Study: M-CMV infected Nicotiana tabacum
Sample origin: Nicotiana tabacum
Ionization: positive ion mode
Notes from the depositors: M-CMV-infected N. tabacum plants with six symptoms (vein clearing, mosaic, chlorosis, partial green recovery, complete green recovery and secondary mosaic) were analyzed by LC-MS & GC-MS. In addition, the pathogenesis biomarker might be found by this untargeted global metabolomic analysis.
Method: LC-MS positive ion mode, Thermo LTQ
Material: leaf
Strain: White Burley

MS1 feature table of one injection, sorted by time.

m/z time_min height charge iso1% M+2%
885.6 6.11 4.0e4 - - -
807.8 6.11 3.9e4 1 45 -
908.8 6.11 3.6e4 - - -
814.9 6.11 3.6e4 - - -
932.2 6.11 3.4e4 - - -
978.3 6.11 1.5e4 - - -
896.9 6.11 1.4e4 1 85 -
859.5 6.11 1.4e4 - - -
728.0 6.11 1.2e4 - - -
969.9 6.11 9.9e3 - - -
997.3 6.11 9.6e3 - - -
221.2 6.11 9.3e3 - - -
713.9 6.12 3.4e4 - - -
410.5 6.12 2.4e4 - - -
836.6 6.12 1.9e4 - - -
867.0 6.12 1.9e4 - - -
426.4 6.12 1.5e4 - - -
265.1 6.12 1.3e4 - - -
453.8 6.12 1.3e4 - - -
780.3 6.12 1.1e4 1 71 -
819.7 6.12 9.3e3 - - -
656.5 6.12 9.2e3 - - -
411.4 6.13 5.3e4 - - -
911.6 6.13 5.1e4 - - -
646.9 6.13 5.1e4 - - -
695.9 6.13 1.7e4 - - -
661.0 6.13 9.7e3 - - -
598.7 6.13 9.3e3 - - -
787.7 6.13 8.9e3 - - -
625.8 6.13 8.9e3 - - -
954.6 6.13 3.1e4 - - -
958.4 6.13 2.6e4 - - -
694.4 6.13 1.4e4 - - -
922.6 6.13 1.3e4 - - -
908.3 6.14 4.3e4 - - -
862.5 6.14 3.3e4 - - -
401.4 6.14 2.1e4 - - -
872.8 6.14 1.8e4 - - -
985.8 6.14 1.5e4 - - -
798.4 6.14 1.4e4 - - -
946.2 6.14 1.0e4 1 72 -
332.3 6.14 9.6e3 - - -
766.7 6.15 1.3e4 - - -
844.7 6.15 1.1e4 - - -
632.1 6.15 9.4e3 - - -
680.9 6.16 4.7e4 - - -
911.3 6.16 3.7e4 - - -
903.8 6.16 3.4e4 - - -
980.2 6.16 3.3e4 - - -
950.7 6.16 1.6e4 - - -
944.2 6.16 1.3e4 - - -
729.6 6.16 1.1e4 - - -
867.7 6.16 1.0e4 - - -
910.0 6.17 4.5e4 - - -
628.5 6.17 4.3e4 1 51 -
982.3 6.17 4.0e4 1 72 -
981.2 6.17 3.7e4 - - -
987.9 6.17 3.6e4 1 61 -
880.8 6.17 2.8e4 - - -
86.4 6.17 1.5e4 - - -
324.4 6.17 1.2e4 - - -
685.1 6.17 1.0e4 - - -
740.7 6.17 1.0e4 - - -
330.4 6.17 9.9e3 - - -
778.8 6.17 9.1e3 - - -
813.7 6.17 8.8e3 - - -
834.6 6.18 1.2e4 - - -
697.7 6.18 1.2e4 - - -
662.0 6.18 1.1e4 - - -
698.9 6.18 4.1e4 - - -
909.2 6.18 3.2e4 - - -
665.5 6.18 2.5e4 - - -
793.9 6.18 1.5e4 1 63 -
593.0 6.18 1.4e4 - - -
662.7 6.18 1.3e4 - - -
941.6 6.18 1.0e4 - - -
956.6 6.19 3.0e4 - - -
865.3 6.19 2.7e4 - - -
633.8 6.19 2.3e4 1 62 -
920.0 6.19 1.5e4 - - -
720.8 6.19 1.2e4 - - -
892.3 6.19 1.2e4 - - -
964.0 6.19 1.1e4 1 95 -
763.7 6.19 9.1e3 - - -
943.1 6.20 1.1e4 - - -
999.1 6.20 8.9e3 - - -
881.8 6.20 4.6e4 1 63 -
863.6 6.20 2.9e4 - - -
916.3 6.20 2.0e4 1 80 -
686.6 6.20 1.4e4 - - -
192.3 6.20 1.4e4 - - -
963.6 6.20 1.3e4 - - -
893.1 6.20 1.2e4 - - -
923.6 6.20 1.1e4 - - -
678.9 6.20 1.0e4 - - -
995.3 6.20 9.2e3 - - -
575.7 6.20 9.0e3 - - -
114.1 6.20 8.8e3 - - -
875.8 6.21 1.8e4 - - -
836.0 6.21 1.4e4 - - -
975.8 6.21 1.2e4 - - -
758.5 6.21 1.2e4 - - -
829.8 6.22 5.3e4 1 47 -
955.5 6.22 3.7e4 - - -
841.8 6.22 3.2e4 - - -
853.9 6.22 3.0e4 - - -
609.4 6.22 3.0e4 - - -
625.7 6.22 3.0e4 - - -
599.7 6.22 3.0e4 1 58 -
925.7 6.22 2.0e4 - - -
624.6 6.22 1.8e4 - - -
895.0 6.22 1.6e4 - - -
608.8 6.22 1.5e4 - - -
978.8 6.22 1.5e4 - - -
953.2 6.22 1.5e4 - - -
949.2 6.22 1.1e4 - - -
390.5 6.22 1.1e4 - - -
295.4 6.22 1.0e4 - - -
832.8 6.22 9.1e3 - - -
603.8 6.22 9.0e3 - - -
812.6 6.22 8.9e3 - - -
811.7 6.22 8.7e3 - - -
880.5 6.23 4.5e4 - - -
854.9 6.23 3.9e4 1 57 -
917.8 6.23 1.9e4 - - -
631.8 6.23 1.9e4 - - -
901.9 6.23 1.7e4 - - -
785.3 6.23 1.7e4 - - -
957.8 6.23 1.4e4 - - -
397.5 6.23 1.2e4 1 38 -
800.0 6.23 1.2e4 - - -
940.9 6.23 1.0e4 - - -
858.7 6.23 9.8e3 - - -
826.6 6.23 9.4e3 - - -
429.6 6.23 9.2e3 - - -
728.7 6.23 8.9e3 - - -
742.5 6.24 5.4e4 1 52 23
926.9 6.24 5.2e4 - - -
890.5 6.24 3.7e4 - - -
775.9 6.24 2.8e4 - - -
884.4 6.24 2.4e4 - - -
784.5 6.24 2.0e4 - - -
845.5 6.24 1.5e4 1 76 -
772.4 6.24 1.3e4 - - -
962.0 6.24 1.2e4 - - -
843.9 6.24 1.1e4 - - -
943.7 6.24 9.9e3 - - -
747.8 6.24 4.7e4 1 63 21
958.5 6.24 2.0e4 - - -
973.7 6.24 1.5e4 - - -
898.8 6.24 1.2e4 - - -
842.8 6.24 1.2e4 - - -
977.4 6.24 1.1e4 - - -
964.7 6.24 1.1e4 - - -
666.6 6.24 1.1e4 - - -
924.0 6.24 1.1e4 - - -
789.8 6.24 9.7e3 - - -
726.4 6.24 9.5e3 - - -
848.3 6.24 9.0e3 - - -
827.8 6.25 3.2e4 - - -
654.4 6.25 2.4e4 1 55 -
893.9 6.25 1.8e4 - - -
609.7 6.25 1.8e4 - - -
794.6 6.25 1.7e4 - - -
810.7 6.25 1.5e4 - - -
766.6 6.25 1.4e4 - - -
866.6 6.25 1.3e4 - - -
947.6 6.25 1.3e4 - - -
799.6 6.25 1.2e4 - - -
910.7 6.26 5.1e4 - - -
937.9 6.26 4.4e4 1 62 -
871.8 6.26 2.8e4 - - -
908.6 6.26 2.7e4 - - -
949.8 6.26 1.7e4 1 56 -
645.6 6.26 1.6e4 - - -
765.5 6.26 1.4e4 - - -
972.7 6.26 1.3e4 - - -
632.8 6.26 1.3e4 - - -
948.6 6.26 1.3e4 - - -
766.2 6.26 1.1e4 - - -
419.4 6.26 9.7e3 - - -
986.1 6.26 9.2e3 - - -
942.4 6.26 8.7e3 - - -
767.8 6.26 5.0e4 - - -
653.5 6.26 2.0e4 - - -
952.8 6.26 1.8e4 - - -
856.8 6.26 1.5e4 - - -
833.8 6.26 1.5e4 - - -
961.0 6.26 1.3e4 - - -
686.0 6.26 1.3e4 - - -
895.9 6.26 1.2e4 1 57 -
992.7 6.26 1.2e4 - - -
822.6 6.26 1.2e4 - - -
332.4 6.26 1.1e4 - - -
790.8 6.26 1.0e4 - - -
740.5 6.26 1.0e4 - - -
831.8 6.26 9.9e3 - - -
786.6 6.26 9.8e3 - - -
754.5 6.26 9.7e3 - - -
538.3 6.26 9.7e3 1 53 -
676.6 6.26 9.1e3 - - -
642.4 6.26 8.9e3 - - -
944.6 6.26 8.6e3 - - -
905.1 6.27 2.9e4 - - -
141.1 6.27 2.5e4 - - -
883.4 6.27 2.5e4 - - -
959.4 6.27 2.1e4 - - -
659.8 6.27 1.5e4 - - -
840.6 6.27 1.5e4 - - -
646.4 6.27 1.4e4 - - -
794.2 6.27 1.4e4 - - -
193.1 6.27 1.3e4 - - -
295.6 6.27 1.1e4 - - -
240.1 6.27 8.7e3 - - -
300.1 6.27 8.6e3 - - -
885.7 6.28 3.3e4 - - -
698.5 6.28 3.0e4 - - -
953.8 6.28 2.9e4 1 53 -
949.4 6.28 1.4e4 - - -
638.7 6.28 9.5e3 1 55 -
776.9 6.28 9.2e3 - - -
955.8 6.29 1.9e4 - - -
903.3 6.29 1.7e4 - - -
974.5 6.29 1.0e4 - - -
985.4 6.29 1.0e4 - - -
951.5 6.29 9.5e3 - - -
978.4 6.29 8.9e3 1 87 -
879.5 6.30 1.8e4 - - -
605.8 6.30 1.5e4 - - -
720.8 6.30 1.3e4 - - -
606.8 6.30 1.1e4 - - -
935.5 6.30 9.3e3 - - -
601.2 6.30 1.3e4 1 42 -
599.2 6.30 1.1e4 - - -
919.7 6.30 1.1e4 - - -
93.0 6.31 4.2e4 - - -
881.4 6.31 3.7e4 - - -
203.1 6.32 3.6e4 - - -
200.9 6.33 3.5e4 - - -
139.0 6.33 3.2e4 - - -
206.1 6.33 1.5e4 - - -
271.3 6.33 1.2e4 - - -
204.2 6.33 4.9e4 - - -
200.1 6.33 2.7e4 - - -
187.0 6.34 3.6e4 - - -
287.0 6.35 2.0e4 - - -
125.0 6.35 1.8e4 - - -
298.0 6.35 1.1e4 - - -
202.1 6.37 2.8e4 - - -
295.1 6.39 2.6e4 - - -
286.2 6.39 1.3e4 - - -
194.0 6.40 2.2e4 - - -
185.1 6.41 3.5e4 - - -
184.1 6.41 3.1e4 - - -
232.1 6.41 1.5e4 - - -
94.1 6.41 1.2e4 - - -
310.1 6.41 1.2e4 - - -
295.9 6.43 1.6e4 - - -
80.2 6.43 1.2e4 - - -
195.2 6.44 4.6e4 - - -
84.0 6.44 4.4e4 - - -
105.1 6.44 2.4e4 - - -
303.4 6.44 1.6e4 - - -
189.1 6.44 9.4e3 - - -
105.9 6.45 4.1e4 - - -
186.1 6.46 4.8e4 - - -
188.1 6.46 1.7e4 - - -
218.1 6.46 1.1e4 - - -
213.0 6.48 1.8e4 - - -
233.2 6.48 1.0e4 - - -
299.1 6.48 9.0e3 - - -
266.1 6.52 1.3e4 - - -
165.0 6.56 2.2e4 - - -
309.1 6.56 9.6e3 - - -
222.1 6.57 9.8e3 - - -
303.5 6.58 1.8e4 - - -
209.9 6.63 2.6e4 - - -
179.2 6.78 1.5e4 - - -
96.2 6.78 2.3e4 - - -
303.5 7.23 1.5e4 - - -
